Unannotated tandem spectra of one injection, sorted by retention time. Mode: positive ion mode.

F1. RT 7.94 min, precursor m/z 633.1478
main peaks, 25-100%: 633.1498. other peaks, 0-25%: 80.9202, 90.9486, 125.0387, 140.0440, 188.0081, 191.0084, 213.0380, 242.8248, 281.0980, 299.0756, 315.9966, 319.2499, 327.1388, 389.2931, 397.1749, 446.1178, 515.8335.

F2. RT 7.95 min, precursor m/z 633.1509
main peaks, 25-100%: 633.1506. other peaks, 0-25%: 115.0196, 125.0593, 179.0437, 207.0193, 217.0802, 225.0883, 268.8247, 281.0487, 355.0580, 357.0575, 373.0936, 475.9503, 490.3643, 599.3300, 618.6081, 629.8183, 631.4792.

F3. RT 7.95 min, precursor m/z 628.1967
main peaks, 25-100%: 207.0143, 223.0486, 281.0408, 341.0106, 355.0624, 371.0947, 372.0938. other peaks, 0-25%: 120.9915, 224.0521, 266.9939, 284.0595, 286.0014, 299.0592, 339.0258, 342.0069, 445.1126, 446.1159, 625.0314.

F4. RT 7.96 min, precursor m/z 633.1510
main peaks, 25-100%: 633.1500. other peaks, 0-25%: 132.9626, 160.9962, 223.0595, 225.0501, 283.0340, 297.0731, 299.0532, 300.0490, 356.0570, 357.0558, 371.0933, 373.0869, 374.0921, 375.0839, 445.1156, 447.1123, 509.9596.

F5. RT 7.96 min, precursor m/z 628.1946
main peaks, 25-100%: 223.0475, 281.0368, 299.0515, 355.0608, 371.0989, 372.0934, 373.0886, 445.1108. other peaks, 0-25%: 207.0143, 250.9550, 266.9888, 268.9589, 283.0313, 284.9948, 297.0699, 300.0514, 356.0601, 357.0585.

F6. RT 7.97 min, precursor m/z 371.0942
main peaks, 25-100%: 355.0628, 356.0605. other peaks, 0-25%: 83.0298, 109.0422, 138.8878, 165.9021, 167.0333, 197.0906, 245.0667, 267.9829, 285.0060, 286.9952, 331.1726, 357.0616, 369.1236, 369.1645, 369.1841, 371.0994.

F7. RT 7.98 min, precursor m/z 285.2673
main peaks, 25-100%: 285.2686. other peaks, 0-25%: 83.0192, 89.0290, 97.0714, 103.0446, 107.0621, 111.0535, 117.0650, 120.0741, 121.0814, 176.9530, 177.1384, 191.1159, 193.0687, 195.0826, 211.0829, 216.9025, 261.8823.

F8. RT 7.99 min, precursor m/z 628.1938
main peaks, 25-100%: 123.0159, 207.0169, 223.0471, 224.0522, 225.0217, 266.9852, 281.0375, 284.9935, 297.0727, 355.0598, 371.0922, 372.0934, 373.0973. other peaks, 0-25%: 192.0485, 268.9779, 269.1223, 299.0512, 356.0658.

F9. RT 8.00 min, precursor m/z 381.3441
main peaks, 25-100%: 381.3444. other peaks, 0-25%: 81.0390, 139.1282, 148.0916, 153.1424, 159.0966, 209.0996, 213.1450, 242.8369, 253.0971, 257.1782, 277.0863, 297.2548, 321.8634, 343.1825, 360.2192, 379.1332, 379.1606.

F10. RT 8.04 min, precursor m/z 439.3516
main peaks, 25-100%: 439.3547. other peaks, 0-25%: 111.0504, 123.0132, 123.0561, 137.1121, 153.0652, 159.0907, 184.8714, 196.9630, 293.1208, 297.1187, 301.1481, 301.2055, 351.1743, 371.1553, 419.2775, 437.1903, 437.3062.

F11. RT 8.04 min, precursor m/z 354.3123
main peaks, 25-100%: 113.0509, 313.2852, 331.2957, 332.2978, 354.3088. other peaks, 0-25%: 76.9744, 97.0412, 99.0351, 121.0434, 123.0924, 127.0701, 144.0666, 145.0816, 179.0833, 295.3161, 313.2318, 314.2839, 352.1745.

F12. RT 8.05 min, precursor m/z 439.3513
main peaks, 25-100%: 439.3502. other peaks, 0-25%: 80.9160, 81.0391, 111.0947, 191.1313, 201.1058, 221.0981, 233.1349, 241.1882, 263.0770, 277.1961, 283.2599, 380.8982, 385.2495, 397.1763, 397.3329, 421.3640, 437.2239.

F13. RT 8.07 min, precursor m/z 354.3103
main peaks, 25-100%: 313.2865, 331.2918, 332.2967, 354.3121. other peaks, 0-25%: 74.9947, 99.0374, 101.0136, 111.0892, 113.0529, 118.0531, 118.9475, 121.0393, 127.1181, 131.0699, 191.1562, 295.0977, 295.1695, 350.2932.

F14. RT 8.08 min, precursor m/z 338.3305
main peaks, 25-100%: 338.3322. other peaks, 0-25%: 81.0378, 83.0556, 97.0718, 113.0549, 121.0768, 125.1034, 149.0778, 149.1092, 157.0697, 184.8703, 209.0746, 227.2022, 256.2584, 265.2487, 291.1635, 303.2935, 321.2999.

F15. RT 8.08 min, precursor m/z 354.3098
main peaks, 25-100%: 331.2945, 354.3085. other peaks, 0-25%: 74.9951, 76.9738, 94.9877, 99.0335, 101.0129, 111.0909, 113.0545, 145.0799, 147.0597, 295.2703, 296.2724, 313.2840, 314.2813, 332.3003, 333.2915, 349.3055.

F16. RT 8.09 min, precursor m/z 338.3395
main peaks, 25-100%: 81.0407, 123.0886, 128.0819, 184.8726, 209.1791, 219.2013, 225.0947, 240.2580, 256.2495, 296.3179, 303.2943, 321.2971. other peaks, 0-25%: 80.9138, 86.0302, 114.0668, 161.0738, 225.1342, 277.1599.

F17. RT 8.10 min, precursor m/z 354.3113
main peaks, 25-100%: 313.2804, 331.2922, 354.3106. other peaks, 0-25%: 76.9733, 99.0349, 101.0143, 123.0613, 129.0486, 147.0587, 162.0888, 181.0660, 188.9893, 295.2644, 296.2733, 314.2815, 332.3032, 333.2874, 349.3075.

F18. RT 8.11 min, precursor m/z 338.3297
main peaks, 25-100%: 338.3333. other peaks, 0-25%: 80.9164, 85.0360, 109.0736, 112.0932, 113.0357, 163.1270, 184.1506, 184.8700, 205.1779, 209.0602, 226.2002, 240.2168, 254.1824, 302.2876, 303.2888, 321.3079, 322.3089.

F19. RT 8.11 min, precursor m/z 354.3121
main peaks, 25-100%: 76.9742, 313.2865, 331.2917, 354.3095. other peaks, 0-25%: 86.0713, 97.0364, 99.0376, 113.0490, 117.0466, 121.0412, 132.0570, 138.0434, 141.0813, 154.9915, 187.1365, 235.1136, 312.3236, 332.2921.

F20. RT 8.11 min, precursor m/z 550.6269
main peaks, 25-100%: 550.6317. other peaks, 0-25%: 96.8905, 123.0534, 124.0591, 124.9980, 152.0469, 190.8887, 195.0816, 221.0043, 236.1166, 261.0979, 298.9350, 316.7640, 380.7777, 432.3850, 441.1662, 523.9972, 547.4501.

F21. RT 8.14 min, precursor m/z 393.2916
main peaks, 25-100%: 393.2928. other peaks, 0-25%: 123.0154, 137.0326, 149.0030, 152.0498, 158.9492, 161.1156, 165.0733, 167.0177, 200.8419, 209.0535, 211.1162, 217.9577, 221.0959, 225.0931, 357.0542, 358.2472, 391.2393.

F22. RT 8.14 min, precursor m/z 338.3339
main peaks, 25-100%: 338.3316. other peaks, 0-25%: 80.9186, 95.0576, 97.0739, 99.0493, 100.0457, 114.0668, 124.9092, 127.0471, 137.1093, 142.0998, 184.1570, 195.0871, 209.1803, 237.2061, 303.2921, 321.3048, 322.3151.

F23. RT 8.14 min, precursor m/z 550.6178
main peaks, 25-100%: 550.6255. other peaks, 0-25%: 80.9176, 188.8435, 216.9050, 217.0278, 278.1300, 296.8912, 297.0259, 324.1490, 336.9490, 349.1500, 381.2187, 466.7287, 487.4469, 491.2991, 518.0868, 547.2611, 547.4867.

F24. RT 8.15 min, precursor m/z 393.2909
main peaks, 25-100%: 393.2913. other peaks, 0-25%: 116.0907, 125.1104, 138.8831, 139.0515, 140.0079, 140.8840, 149.0007, 167.0118, 174.0768, 205.0777, 223.9568, 292.9599, 307.8600, 332.7253, 335.2003, 353.2816, 358.7667.

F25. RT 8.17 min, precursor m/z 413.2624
main peaks, 25-100%: 413.2621. other peaks, 0-25%: 80.9217, 83.0627, 95.0573, 109.0328, 125.0358, 137.0341, 149.1113, 190.1111, 191.1625, 197.0667, 210.0511, 217.1520, 221.0484, 380.3348, 397.3445, 411.1555, 411.2027.

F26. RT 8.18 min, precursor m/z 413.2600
main peaks, 25-100%: 413.2615. other peaks, 0-25%: 80.9149, 95.0576, 109.0747, 110.9790, 111.9635, 207.0359, 221.0974, 223.0787, 237.1514, 238.0967, 254.0561, 273.0944, 301.1363, 357.1573, 375.2780, 397.3393, 411.1993.

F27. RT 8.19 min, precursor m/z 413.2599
main peaks, 25-100%: 413.2616. other peaks, 0-25%: 80.9169, 81.0408, 85.0780, 155.9469, 207.0486, 249.0650, 301.1310, 302.1319, 355.2966, 358.1185, 359.7980, 367.1353, 377.2354, 393.2409, 395.3792, 411.1884, 411.2585.

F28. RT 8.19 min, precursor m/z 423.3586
main peaks, 25-100%: 327.2551, 423.3542. other peaks, 0-25%: 81.0381, 109.0713, 116.9443, 123.0930, 137.1081, 151.0908, 154.9873, 156.0218, 165.1062, 190.1503, 219.1571, 283.1086, 293.1266, 328.2595, 339.3452, 421.2254.

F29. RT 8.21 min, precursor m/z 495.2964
main peaks, 25-100%: 495.2977. other peaks, 0-25%: 80.9196, 82.9176, 143.0814, 152.9945, 162.8863, 184.8731, 223.0789, 255.1028, 292.1517, 329.1589, 333.1615, 335.2242, 415.3584, 432.3765, 438.2044, 492.4000, 493.2744.

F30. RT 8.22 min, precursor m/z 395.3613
main peaks, 25-100%: 133.0776, 145.0779, 395.3603. other peaks, 0-25%: 81.0418, 95.0569, 109.0689, 111.0928, 146.0810, 147.0959, 159.0941, 169.0344, 216.9962, 227.1688, 321.1961, 324.0976, 335.1715, 393.2658, 393.3022.

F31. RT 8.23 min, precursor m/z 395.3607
main peaks, 25-100%: 395.3617. other peaks, 0-25%: 81.0383, 85.0695, 95.0558, 97.0741, 119.0563, 133.0778, 145.0791, 147.0961, 159.0949, 161.1131, 165.1440, 199.1288, 275.2664, 283.2277, 289.2772, 301.2717, 337.1484.

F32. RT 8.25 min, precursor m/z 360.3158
main peaks, 25-100%: 360.3140. other peaks, 0-25%: 87.0185, 123.0168, 137.1075, 145.9615, 153.0441, 181.0682, 182.8750, 188.0369, 195.0824, 242.8394, 261.1962, 270.0948, 273.0573, 278.8757, 299.1457, 304.1831, 358.3186.

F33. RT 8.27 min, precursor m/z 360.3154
main peaks, 25-100%: 360.3139. other peaks, 0-25%: 81.0415, 92.0277, 142.0694, 182.8437, 184.8659, 190.8910, 193.0381, 240.8246, 261.1837, 287.1347, 293.2819, 298.9901, 300.1036, 303.1442, 357.8087, 358.1789, 358.3911.

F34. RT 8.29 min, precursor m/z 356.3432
main peaks, 25-100%: 356.3458. other peaks, 0-25%: 95.0149, 96.8929, 103.0104, 113.0317, 114.0676, 124.0573, 129.1012, 156.1198, 167.0854, 193.0195, 197.0580, 217.1037, 239.1138, 252.8542, 296.1220, 317.0901, 338.3286.

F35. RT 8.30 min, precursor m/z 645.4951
main peaks, 25-100%: 645.4929. other peaks, 0-25%: 80.9168, 99.0539, 140.0427, 184.8765, 254.8000, 337.1551, 360.3259, 361.1551, 375.3185, 383.1627, 415.0787, 478.9717, 563.6146, 585.3311, 590.2309, 643.3736, 643.5466.

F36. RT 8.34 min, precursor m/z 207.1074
main peaks, 25-100%: 165.0933, 207.1080. other peaks, 0-25%: 80.9167, 121.0383, 148.0634, 162.0136, 164.8835, 166.0926, 170.0395, 190.0787, 190.9822.

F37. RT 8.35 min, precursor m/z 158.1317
main peaks, 25-100%: 158.1330. other peaks, 0-25%: 90.9465.

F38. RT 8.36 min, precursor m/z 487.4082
main peaks, 25-100%: 487.4092. other peaks, 0-25%: 90.9498, 123.0562, 128.9276, 137.0339, 145.0214, 157.0968, 251.1127, 252.0992, 301.0421, 310.7933, 385.1833, 389.3510, 431.1832, 446.3041, 466.8529, 472.2862, 485.2705.

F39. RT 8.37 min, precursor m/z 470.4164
main peaks, 25-100%: 270.2305. other peaks, 0-25%: 82.9149, 89.0508, 139.1205, 151.1189, 205.9857, 226.2003, 255.1089, 267.0254, 270.1053, 271.2374, 288.2419, 317.8448, 380.0627, 422.9902, 432.9460, 450.2794, 470.4231.

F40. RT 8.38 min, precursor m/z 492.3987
main peaks, 25-100%: 270.2310, 492.3964. other peaks, 0-25%: 126.0376, 138.0387, 138.8907, 167.0665, 180.0973, 186.9713, 221.0706, 245.9445, 270.1200, 271.2295, 324.1371, 345.1604, 360.1810, 372.1624, 489.3508, 489.4134.

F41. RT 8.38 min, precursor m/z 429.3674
main peaks, 25-100%: 429.3663. other peaks, 0-25%: 93.0396, 115.0532, 144.0679, 147.0573, 147.0968, 165.9597, 182.8742, 195.0676, 209.0966, 211.0934, 237.0963, 263.0796, 268.8478, 286.8041, 354.3238, 411.3586, 427.2232.

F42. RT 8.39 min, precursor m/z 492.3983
main peaks, 25-100%: 270.2306, 492.3978. other peaks, 0-25%: 125.0436, 130.0628, 185.8677, 191.0537, 226.2016, 244.8341, 265.1628, 271.2311, 272.2415, 275.1276, 310.8224, 315.1906, 429.2535, 432.9969, 459.3015, 489.9934.

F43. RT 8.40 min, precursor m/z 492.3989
main peaks, 25-100%: 270.2292, 492.3994. other peaks, 0-25%: 83.0587, 115.0527, 196.0810, 226.2036, 269.8008, 271.2338, 272.2346, 335.1283, 431.1896, 451.3526.

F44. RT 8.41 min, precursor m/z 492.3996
main peaks, 25-100%: 270.2302, 492.3982. other peaks, 0-25%: 124.0519, 211.0835, 222.1092, 226.1992, 227.2008, 229.0778, 232.9813, 270.1623, 271.2341, 272.2371, 280.0002, 284.7965, 312.1429, 325.1120, 451.3574, 489.3238.

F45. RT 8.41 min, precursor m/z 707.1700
main peaks, 25-100%: 707.1707. other peaks, 0-25%: 140.0421, 141.1413, 163.1291, 185.8734, 209.0246, 223.0461, 223.0810, 258.8148, 283.0449, 300.0666, 302.1243, 330.1829, 355.0548, 357.0603, 453.4005, 461.9496, 492.3977.

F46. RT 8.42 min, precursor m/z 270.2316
main peaks, 25-100%: 270.2305. other peaks, 0-25%: 82.9162, 85.0341, 97.0329, 121.0732, 124.0606, 124.9985, 158.1367, 175.1291, 177.1120, 179.0896, 184.8731, 186.2007, 189.0901, 208.8958, 213.1013, 226.1910, 253.2022.

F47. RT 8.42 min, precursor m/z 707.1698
main peaks, 25-100%: 707.1702. other peaks, 0-25%: 132.9658, 193.1065, 207.0110, 223.0476, 226.0326, 284.9889, 299.0694, 357.0583, 357.3589, 358.0612, 359.0284, 371.0938, 372.0901, 374.0882, 429.0887, 431.0903, 664.9958.

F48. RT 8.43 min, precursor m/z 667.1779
main peaks, 25-100%: 359.0187, 429.0825, 430.0873. other peaks, 0-25%: 147.0439, 167.0365, 190.9841, 207.0154, 208.0245, 221.0688, 225.0237, 239.0837, 299.0525, 341.0143, 353.1422, 355.0625, 356.0603, 401.9738, 431.0786.

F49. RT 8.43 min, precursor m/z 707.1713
main peaks, 25-100%: 707.1709. other peaks, 0-25%: 210.0050, 224.0494, 266.9835, 281.0358, 285.9907, 299.0525, 355.0647, 356.0616, 357.0541, 373.0866, 429.0891, 431.0767, 445.1190, 447.1082, 462.2318, 522.1360, 705.2994.

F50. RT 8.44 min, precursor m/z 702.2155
main peaks, 25-100%: 207.0174, 223.0457, 266.9861, 281.0410, 297.0706, 299.0500, 341.0015, 355.0605, 359.0215, 371.0918, 372.0930, 429.0782, 445.1205, 446.1180. other peaks, 0-25%: 208.0169, 268.9883, 283.0335, 360.0226.

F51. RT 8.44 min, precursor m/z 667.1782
main peaks, 25-100%: 284.9972, 341.0117, 355.0582, 359.0171, 429.0804, 430.0883. other peaks, 0-25%: 147.0425, 149.0229, 152.0273, 195.0850, 207.0105, 221.0753, 222.0756, 225.0231, 253.0942, 360.0211, 663.4062, 663.4545.

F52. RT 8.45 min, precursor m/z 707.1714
main peaks, 25-100%: 707.1710. other peaks, 0-25%: 123.0562, 253.0894, 267.9867, 276.1344, 300.7967, 344.0106, 355.0613, 357.0574, 361.0154, 372.0938, 373.0878, 445.1146, 446.1251, 470.8712, 476.9232, 480.9368, 544.7510.

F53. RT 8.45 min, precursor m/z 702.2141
main peaks, 25-100%: 223.0479, 299.0542, 341.0094, 355.0636, 371.0931, 429.0836, 430.0851, 445.1183. other peaks, 0-25%: 221.0206, 224.0543, 225.0249, 265.0020, 267.9827, 297.0728, 356.0722, 359.0164, 359.1289, 372.0866.

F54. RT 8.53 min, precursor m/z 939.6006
main peaks, 25-100%: 939.5979. other peaks, 0-25%: 137.1027, 183.0866, 200.8457, 219.1571, 220.1575, 232.0657, 309.0111, 322.9158, 444.4140, 470.9515, 480.1617, 580.0161, 583.3613, 593.2985, 624.2810, 843.8464, 937.5756.

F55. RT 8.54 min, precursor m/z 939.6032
main peaks, 25-100%: 939.6046. other peaks, 0-25%: 162.8899, 167.0904, 171.0813, 178.9874, 219.1580, 223.1174, 284.8047, 285.2156, 293.1540, 361.0583, 541.2903, 631.3951, 872.7932, 936.6560, 937.5092, 937.5815, 937.8536.

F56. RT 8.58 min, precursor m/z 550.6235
main peaks, 25-100%: 550.6254. other peaks, 0-25%: 80.9194, 95.0559, 111.0898, 117.0450, 163.0471, 209.0618, 211.0788, 216.0625, 242.8320, 268.9384, 269.1213, 270.1266, 282.1247, 295.1343, 298.3328, 391.9662, 547.4622.

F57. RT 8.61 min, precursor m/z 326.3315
main peaks, 25-100%: 326.3310. other peaks, 0-25%: 85.0701, 106.0447, 109.0737, 123.0187, 124.9994, 153.0282, 187.0170, 195.0883, 208.8748, 210.1711, 221.8440, 240.2538, 255.1057, 265.0899, 267.1136, 309.2642, 324.3084.

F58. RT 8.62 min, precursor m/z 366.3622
main peaks, 25-100%: 284.2796, 366.3675. other peaks, 0-25%: 80.9171, 82.9142, 85.0727, 108.0271, 123.0930, 191.0487, 195.0799, 200.9560, 237.0928, 237.1245, 253.1237, 255.0485, 277.1108, 285.2858, 285.3417, 332.1805.

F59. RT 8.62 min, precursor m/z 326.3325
main peaks, 25-100%: 326.3326. other peaks, 0-25%: 90.9482, 137.0728, 139.0147, 140.8830, 146.0019, 158.9431, 197.0598, 226.1041, 228.9840, 230.8606, 260.8443, 267.0958, 267.1127, 267.1430, 275.9014, 291.1377, 307.2393.

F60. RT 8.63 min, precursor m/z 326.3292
main peaks, 25-100%: 326.3308. other peaks, 0-25%: 85.0722, 95.0583, 97.0752, 99.0898, 123.0177, 137.0348, 139.0520, 146.9802, 147.0520, 195.1227, 207.8820, 253.1255, 260.2928, 284.3193, 286.2869, 324.1683, 324.3132.

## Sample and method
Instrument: maXis
Run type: blank
Dataset: 20200205 FecalKit LCMS Evaluation
Keywords: fecal, swabs
